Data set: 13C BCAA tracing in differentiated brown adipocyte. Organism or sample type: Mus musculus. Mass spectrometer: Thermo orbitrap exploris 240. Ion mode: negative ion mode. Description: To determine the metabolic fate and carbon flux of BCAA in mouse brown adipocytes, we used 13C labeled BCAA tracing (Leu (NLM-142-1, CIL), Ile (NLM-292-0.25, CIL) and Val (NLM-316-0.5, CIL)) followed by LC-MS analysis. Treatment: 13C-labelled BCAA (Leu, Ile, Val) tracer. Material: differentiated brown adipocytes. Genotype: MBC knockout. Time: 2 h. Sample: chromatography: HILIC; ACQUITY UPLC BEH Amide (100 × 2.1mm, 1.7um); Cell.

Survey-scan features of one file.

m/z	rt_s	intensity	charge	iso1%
792.4838	387	4.8e5	-	-
696.9896	387	4.8e5	-	-
739.5013	387	4.7e5	-	-
534.4935	387	3.8e5	-	-
416.0526	387	3.8e5	-	-
498.0559	387	3.8e5	-	-
171.0275	387	3.6e5	-	-
885.9659	387	3.4e5	-	-
76.2563	387	3.4e5	-	-
331.0002	387	3.1e5	-	-
73.0004	387	2.8e5	-	-
127.9966	387	2.7e5	-	-
860.9959	387	2.7e5	-	-
413.0025	387	2.4e5	-	-
402.9997	387	2.1e5	-	-
224.0270	387	2.1e5	-	-
815.9435	387	2.0e5	-	-
740.9794	387	1.9e5	-	-
478.9749	387	1.9e5	-	-
390.0001	387	1.6e5	-	-
201.0707	387	1.5e5	-	-
194.9887	387	1.4e5	-	-
128.0046	387	1.2e5	-	-
203.0742	388	8.4e5	-	-
762.9608	388	7.8e5	1	26
616.4968	388	7.5e5	2	55
553.9882	388	7.4e5	-	-
803.9629	388	7.1e5	-	-
832.9836	388	6.7e5	1	40
203.0862	388	6.4e5	-	-
575.4953	388	6.2e5	-	-
727.5210	388	5.3e5	-	-
721.9598	388	5.2e5	-	-
686.5194	388	4.5e5	-	-
778.9922	388	3.9e5	-	-
635.0150	388	3.5e5	-	-
688.9733	388	3.0e5	-	-
833.4858	388	2.9e5	2	92
606.9704	388	2.9e5	2	47
802.9534	388	2.5e5	-	-
676.9934	388	2.0e5	-	-
155.0326	388	2.0e5	-	-
82.0033	388	1.9e5	-	-
396.9712	388	1.8e5	-	-
248.9969	388	1.7e5	-	-
722.4599	388	1.6e5	-	-
546.4734	388	1.4e5	-	-
122.0224	389	7.5e5	-	-
141.0225	389	6.9e5	-	-
680.9580	389	5.6e5	2	42
639.9563	389	3.9e5	-	-
141.0101	389	3.2e5	-	-
565.9690	389	2.5e5	-	-
884.9570	389	1.6e5	-	-
450.9797	389	5.3e5	-	-
304.0392	389	4.3e5	-	-
222.0361	389	4.1e5	-	-
598.9551	389	3.7e5	-	-
504.9711	389	3.4e5	-	-
386.0417	389	3.3e5	-	-
468.0448	389	2.8e5	-	-
658.9759	389	2.0e5	-	-
868.9264	389	1.8e5	-	-
557.9532	389	1.2e5	-	-
368.9764	390	4.5e5	-	-
516.9516	390	2.9e5	1	9
142.9962	390	2.7e5	-	-
158.0434	390	2.5e5	-	-
292.0163	390	2.3e5	-	-
72.0091	390	2.3e5	-	-
202.0335	390	1.8e5	-	-
101.9809	390	1.8e5	-	-
704.9193	390	1.5e5	-	-
329.9879	390	1.2e5	-	-
232.9248	390	1.0e5	-	-
536.9478	390	9.3e4	-	-
140.0331	390	7.6e4	-	-
577.9499	390	7.3e4	-	-
262.0285	390	6.7e4	-	-
286.9738	391	3.3e5	1	9
434.9484	391	2.4e5	1	8
123.9021	391	1.2e5	-	-
495.9466	391	9.4e4	-	-
475.9502	391	8.7e4	-	-
528.9322	391	6.7e4	2	58
281.1079	392	5.1e5	1	14
204.9706	392	2.9e5	-	-
352.9450	392	2.1e5	-	-
521.1018	392	1.6e5	1	31
540.9130	392	1.1e5	-	-
126.9050	392	1.0e5	-	-
220.1190	392	9.5e4	-	-
556.9443	392	8.6e4	-	-
474.9412	392	6.7e4	-	-
173.0819	393	8.0e4	-	-
487.9308	393	6.4e4	-	-
165.0193	394	6.2e5	1	8
286.0604	394	1.8e5	-	-
305.0451	394	8.6e4	-	-
265.0831	395	2.0e5	-	-
202.1448	397	6.5e4	-	-
194.9059	398	5.1e5	-	-
156.0278	398	3.0e5	-	-
116.9286	398	2.8e5	-	-
292.0163	398	2.4e5	-	-
309.0400	398	2.2e5	-	-
521.1018	398	1.5e5	-	-
154.9474	398	1.3e5	-	-
193.0353	398	1.3e5	-	-
398.1777	398	8.9e4	-	-
246.0593	398	8.9e4	-	-
114.9363	398	8.0e4	-	-
232.9247	398	7.9e4	-	-
195.9058	398	7.9e4	-	-
181.0479	398	7.0e4	-	-
247.9900	398	6.6e4	-	-
138.0422	398	6.6e4	-	-
197.0429	398	6.2e4	-	-
236.9530	399	8.3e4	-	-
358.1351	399	6.6e4	-	-
302.0731	399	2.7e5	-	-
315.0809	399	8.0e4	-	-
395.1780	399	7.2e4	-	-
131.0462	400	8.6e4	-	-
212.0677	400	6.4e4	-	-
115.0401	402	7.6e5	1	8
73.0569	402	5.0e5	1	7
102.0278	402	2.5e5	-	-
248.9993	402	1.9e5	-	-
71.0502	402	1.7e5	-	-
166.9961	402	1.4e5	1	13
331.0026	402	7.9e4	-	-
288.9919	402	7.3e4	-	-
344.9577	402	6.2e4	-	-
161.0455	403	4.5e5	-	-
143.0350	403	8.6e4	-	-
335.0670	403	8.3e4	-	-
272.8833	403	7.6e4	-	-
228.0643	404	1.3e5	-	-
166.0622	404	1.7e5	-	-
203.0562	404	9.8e4	-	-
164.0387	405	2.6e5	-	-
246.0418	405	7.4e4	-	-
169.0731	406	8.8e4	-	-
115.0033	407	4.3e5	-	-
241.0930	407	9.4e4	-	-
308.0989	407	7.7e4	-	-
189.0881	407	6.6e4	-	-
315.1199	408	6.0e5	1	19
167.0437	408	3.6e5	1	14
319.0273	408	3.3e5	1	9
127.0513	408	2.8e5	-	-
395.1157	408	2.2e5	1	27
335.0951	408	1.7e5	-	-
331.0501	408	1.7e5	-	-
286.1022	408	1.5e5	-	-
161.0091	408	1.5e5	-	-
128.0354	408	1.4e5	-	-
189.0598	408	1.3e5	-	-
391.0707	408	1.1e5	1	25
417.0977	408	1.1e5	-	-
302.0454	408	1.0e5	1	34
477.1190	408	1.0e5	1	28
413.0529	408	9.5e4	-	-
397.1224	408	8.7e4	-	-
129.0581	408	7.6e4	-	-
361.0735	408	7.2e4	-	-
499.1011	408	6.7e4	-	-
371.0421	408	6.6e4	-	-
325.1255	408	6.2e4	-	-
215.1401	409	5.2e5	1	10
249.0469	409	4.3e5	1	13
309.0682	409	3.4e5	1	12
104.0351	409	3.4e5	-	-
148.0719	409	1.6e5	-	-
289.0395	409	1.3e5	-	-
481.1640	409	1.2e5	-	-
357.0764	409	6.4e4	-	-
377.0593	409	6.3e4	-	-
71.0139	409	9.2e5	1	7
118.0138	409	1.8e5	-	-
272.0865	410	5.4e5	1	16
354.0892	410	6.5e4	-	-
231.0599	411	9.1e5	1	6
155.0018	411	6.9e5	-	-
278.0006	411	5.6e5	-	-
186.0384	411	4.7e5	1	6
245.0755	411	1.6e5	-	-
280.1039	411	1.4e5	-	-
268.0415	411	1.3e5	-	-
72.0091	411	1.2e5	-	-
208.0203	411	1.1e5	-	-
350.0441	411	8.2e4	-	-
320.0477	411	7.8e4	-	-
144.0279	411	6.2e4	-	-
121.0885	412	3.3e5	-	-
290.0236	412	1.1e5	-	-
131.0462	413	1.5e5	-	-
197.0333	413	1.2e5	-	-
182.9968	414	3.0e5	-	-
